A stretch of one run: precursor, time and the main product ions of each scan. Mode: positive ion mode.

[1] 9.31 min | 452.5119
137.0629:18 203.9041:16 226.9481:16 280.9936:12 329.2409:12 350.2239:15 360.3254:14 395.9736:21 449.2638:13 452.5180:100

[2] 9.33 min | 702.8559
158.9677:15 226.9502:100 227.9499:25 293.0708:12 294.9413:32 362.9246:26 406.7591:15 430.9164:22 446.8973:16 523.3534:14

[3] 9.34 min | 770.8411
158.9661:19 226.9516:100 294.9422:30 306.9023:19 336.9327:16 362.9261:79 430.9105:38 572.8491:19 639.6361:17 702.8630:17

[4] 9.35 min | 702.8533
158.9618:11 226.9514:100 227.9511:16 228.9528:16 320.8638:10 335.2233:12 362.9269:22 430.8385:11 430.9084:16 462.8517:10

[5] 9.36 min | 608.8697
200.9535:100 201.9570:17 215.1411:17 226.9553:22 252.8723:17 268.9376:28 294.9301:18 337.9397:17 368.1198:16 393.2957:18

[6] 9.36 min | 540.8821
135.0067:32 158.9610:15 174.9521:18 200.9538:100 226.9511:22 228.9528:19 243.9427:14 265.9597:17 292.8631:17 507.1501:16

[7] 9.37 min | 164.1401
106.0632:16 121.0826:17 122.0936:17 133.0907:19 134.0964:36 135.1021:100 136.1038:27 147.0968:16 148.1113:40 149.1165:40

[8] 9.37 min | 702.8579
158.9650:20 226.9510:100 257.1909:8 294.9382:27 362.9239:25 391.9133:9 430.9073:19 430.9128:19 479.2159:9 580.0442:9

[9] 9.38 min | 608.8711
158.9607:7 200.9517:100 226.9481:13 250.1576:9 266.9588:10 269.9227:10 336.9263:28 378.9268:19 379.9270:8 455.3547:9

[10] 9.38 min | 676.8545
90.9789:14 197.9774:14 200.9518:100 226.9490:37 336.9243:45 380.9401:13 411.1735:13 413.2827:13 472.9118:13 532.4878:14

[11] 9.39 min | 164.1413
94.0607:12 119.0750:12 120.0807:20 132.0814:12 134.0967:72 135.1033:100 136.1085:17 148.1106:27 150.1160:12 164.1430:29

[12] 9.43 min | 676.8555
200.9500:86 268.9431:30 315.1532:21 336.2000:20 336.9226:100 362.9294:38 404.9122:60 472.8983:68 540.8829:30 583.8898:22

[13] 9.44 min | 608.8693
123.0403:17 128.9529:16 174.9599:16 200.9516:100 200.9870:22 226.9478:47 336.9256:58 388.8466:17 404.9268:18 446.9012:20

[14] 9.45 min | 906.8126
226.9498:40 241.9201:19 323.1384:19 362.9251:100 430.9138:65 498.9029:38 566.8901:44 634.8765:29 635.8865:26 904.3410:20

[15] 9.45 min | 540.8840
129.9855:15 135.0020:10 158.9621:14 200.9511:100 336.1820:14 361.8576:14 378.9185:9 400.9359:10 471.2251:13 480.4674:10

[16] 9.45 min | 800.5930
184.0730:53 200.9514:53 226.9487:55 265.9628:82 294.9338:71 336.9268:63 422.8904:53 430.9539:55 524.8339:94 608.8703:100

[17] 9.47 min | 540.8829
123.1176:13 129.9877:12 135.0070:17 200.9499:100 207.0968:15 271.2815:13 281.1441:12 290.0293:14 446.9054:13 538.6025:18

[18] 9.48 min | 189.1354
106.9032:11 134.0961:100 135.1037:17 135.8890:11 147.1053:19 148.1102:20 149.1189:32 158.0951:11 160.1108:28 174.1237:16

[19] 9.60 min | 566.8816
129.9877:8 158.9624:51 179.0824:11 209.0719:9 222.9934:7 226.9515:100 228.9575:13 525.2214:8 528.4600:9 539.2889:7

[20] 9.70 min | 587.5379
158.9646:57 185.0733:39 200.9559:100 201.9510:33 226.9520:52 255.0476:34 261.1831:34 443.3615:36 529.8378:36 585.3527:41

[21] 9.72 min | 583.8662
158.9618:27 174.9404:16 200.9531:40 205.0398:20 226.9494:100 242.9295:27 243.9422:17 244.8571:19 246.9980:18 248.8939:17

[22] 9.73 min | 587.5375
158.9627:66 197.9777:45 200.9520:100 226.9523:97 243.9311:38 298.9395:36 320.2332:39 337.9324:33 479.1774:39 511.4077:31

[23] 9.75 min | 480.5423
128.9485:80 135.0506:79 158.9646:88 177.0881:100 225.0698:80 254.2984:87 264.9341:84 289.2100:80 316.1649:80 322.8669:84

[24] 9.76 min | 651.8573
158.9628:23 200.9536:34 226.9512:100 242.9212:37 243.9437:26 244.9276:22 303.2318:23 310.9190:28 336.9325:22 346.9216:25

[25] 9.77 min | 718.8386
158.9604:30 200.9507:36 223.9248:14 226.9499:100 310.9284:42 362.9224:27 378.9128:17 379.9211:15 404.9244:16 446.9060:23

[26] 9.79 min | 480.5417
109.0975:77 197.0798:70 226.9546:73 243.2872:100 256.3047:87 277.1476:95 279.1623:98 295.0091:72 349.2383:73 367.1885:80

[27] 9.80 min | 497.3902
90.9798:4 158.9633:57 226.9524:30 227.9563:4 296.9467:3 372.2701:3 456.3109:4 495.2672:3 495.8165:4 497.3965:100

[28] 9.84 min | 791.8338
158.9624:51 184.0745:19 226.9500:100 362.9315:16 449.9068:29 450.9796:20 454.1761:22 466.5390:17 592.7781:17 702.8641:17

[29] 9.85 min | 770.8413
158.9615:35 200.9491:21 226.9517:78 227.9547:17 294.9370:23 352.8987:15 362.9252:100 363.9278:16 430.9118:83 634.8592:15

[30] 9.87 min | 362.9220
90.9801:19 150.0896:20 158.9645:100 159.9652:14 179.1548:16 226.9503:26 230.0506:13 231.0569:13 240.0640:14 297.1328:15

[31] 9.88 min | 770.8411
158.9595:18 226.9513:100 231.1053:8 294.9353:15 362.9253:59 412.9525:8 430.9113:42 498.9045:20 546.8591:9 760.8586:8

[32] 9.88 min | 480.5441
129.9870:5 189.0176:6 230.9298:6 242.2823:5 270.3129:10 327.0540:6 354.1918:5 450.2406:5 478.5381:6 480.5502:100

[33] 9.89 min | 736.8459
158.9624:16 197.0774:15 226.9534:100 242.9257:15 430.9160:27 462.8868:17 463.9022:15 566.8818:15 567.8788:15 634.8497:15

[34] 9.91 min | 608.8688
199.0376:19 200.9509:92 226.9497:43 265.9610:15 270.9813:18 336.9272:100 404.9165:42 407.1447:16 430.9152:19 540.8805:16

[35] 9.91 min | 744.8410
226.9508:100 265.9573:33 336.9259:73 401.9391:32 404.9123:94 469.9178:31 472.9053:90 480.5488:32 540.8956:52 608.8790:32

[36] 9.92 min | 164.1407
119.0737:10 120.0803:16 121.0875:22 134.0961:100 135.1044:55 136.1089:22 148.1126:12 149.1194:26 150.1224:13 164.1430:18

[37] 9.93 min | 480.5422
129.9902:4 158.9648:4 179.1040:4 200.9599:6 226.9607:5 256.2986:4 270.3125:5 419.2522:4 441.2987:5 480.5487:100

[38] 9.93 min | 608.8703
118.9015:9 158.9653:11 200.9522:100 226.9493:33 243.9459:8 336.9254:14 362.9207:11 362.9491:9 378.9177:12 606.3290:11

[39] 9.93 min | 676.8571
129.9856:11 158.9638:17 200.9499:100 226.9158:13 226.9489:47 265.9629:23 266.9821:12 336.9250:50 589.4100:12 649.1642:11

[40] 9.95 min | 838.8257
158.9628:17 160.9735:13 226.9519:64 294.9376:32 362.9251:58 430.9134:100 431.9141:14 498.9001:32 566.8895:28 702.8458:21

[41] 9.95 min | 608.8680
200.9532:100 226.9495:53 265.9559:29 336.9281:82 401.9408:18 404.9109:35 442.8766:12 447.8978:12 472.8985:23 521.8665:12

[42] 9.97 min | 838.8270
158.9612:9 226.9519:45 294.9387:18 362.9273:50 364.9254:9 430.9100:100 431.9151:10 432.9148:9 498.9038:15 566.8931:9

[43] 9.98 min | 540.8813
132.9865:16 135.0022:17 200.8161:15 200.9514:100 226.9486:30 268.9401:15 294.9376:16 317.8411:20 320.8569:15 387.2438:16

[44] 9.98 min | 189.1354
107.0639:18 118.0697:14 134.0952:100 135.1031:24 146.0839:22 148.1163:18 149.1204:57 159.1054:28 160.1111:15 168.0848:14

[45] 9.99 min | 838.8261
158.9650:21 226.9516:80 362.9260:74 362.9673:14 363.2299:14 430.9146:100 431.9253:20 498.8990:33 566.8812:17 702.8532:15

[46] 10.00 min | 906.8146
226.9523:47 362.9246:61 362.9796:17 404.9874:17 430.9126:100 431.9168:17 498.9017:49 566.8926:31 702.8594:15 770.8398:14

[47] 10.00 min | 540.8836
134.0258:9 174.9312:10 200.9530:100 226.9502:35 265.9625:22 267.0505:9 336.9270:56 379.9046:10 404.9109:10 430.8885:9

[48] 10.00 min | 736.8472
158.9614:25 226.9508:100 231.0953:24 294.9406:20 349.2003:19 362.9324:49 403.2791:30 430.9153:24 472.9093:23 498.9051:25

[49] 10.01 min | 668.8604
135.0022:20 158.9633:18 200.9441:26 216.9226:19 226.9496:100 242.9244:20 362.9294:53 394.8668:20 430.9133:38 578.0151:23

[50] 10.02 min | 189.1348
115.0553:14 118.0654:13 134.0975:100 135.1056:12 136.1655:13 149.1207:85 150.1275:18 151.1935:16 172.0948:15 189.1313:17

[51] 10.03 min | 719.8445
200.9471:28 226.9525:100 243.9438:44 310.9254:22 311.9298:20 362.9207:21 378.9119:23 404.9187:16 447.8952:23 472.9122:25

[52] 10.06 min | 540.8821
129.9893:16 135.0018:13 158.9588:15 200.9508:100 226.9478:31 227.9568:11 242.9325:13 265.9694:13 268.9417:12 336.9302:10

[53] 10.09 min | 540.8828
158.9610:50 184.8890:16 200.9504:100 216.9219:17 226.9474:24 243.9421:30 265.9569:20 298.9146:14 378.9227:16 446.2865:15

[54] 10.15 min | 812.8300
226.9496:100 336.9219:58 362.9229:35 404.9055:42 430.9152:27 472.9017:41 474.9311:32 537.9166:30 540.8903:35 608.8738:43

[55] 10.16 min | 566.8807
158.9636:58 161.0161:7 221.9545:6 226.9514:100 362.9279:10 394.8899:5 430.8960:5 451.8878:6 534.8291:6 565.3542:6

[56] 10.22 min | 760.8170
200.9503:31 226.9491:100 270.9766:18 289.1012:16 336.9243:36 352.8960:36 494.5601:29 495.5712:35 693.8479:16 757.4564:18

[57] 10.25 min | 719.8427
200.9554:19 226.9506:100 243.9439:26 310.9227:23 362.9317:26 378.9216:18 430.9145:17 446.9001:15 480.5638:18 655.4261:15

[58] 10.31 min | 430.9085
90.9811:11 158.9645:100 159.0002:14 159.9678:10 160.9737:11 205.0405:13 226.9491:81 227.0211:12 357.2360:12 429.3248:11

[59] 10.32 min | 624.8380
200.9500:30 214.9606:24 226.9529:100 228.9573:18 243.9494:24 294.9431:22 336.9276:31 353.9210:29 420.8833:25 622.4008:22

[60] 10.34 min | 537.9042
107.9677:19 129.9857:61 158.9632:36 200.9510:100 202.9283:19 226.9486:29 265.9568:19 374.1660:19 535.3315:21 536.3278:22

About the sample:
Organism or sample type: Acropora yongei
Mass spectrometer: maXis
Material: coral tissue extract
Extract: 70% methanol
Method: C18 UPLC, positive ESI, maXis Q-TOF
Project: Coral response to environmental and endogenous stimuli
Keywords: coral, bleaching, growth, ontogeny
Repository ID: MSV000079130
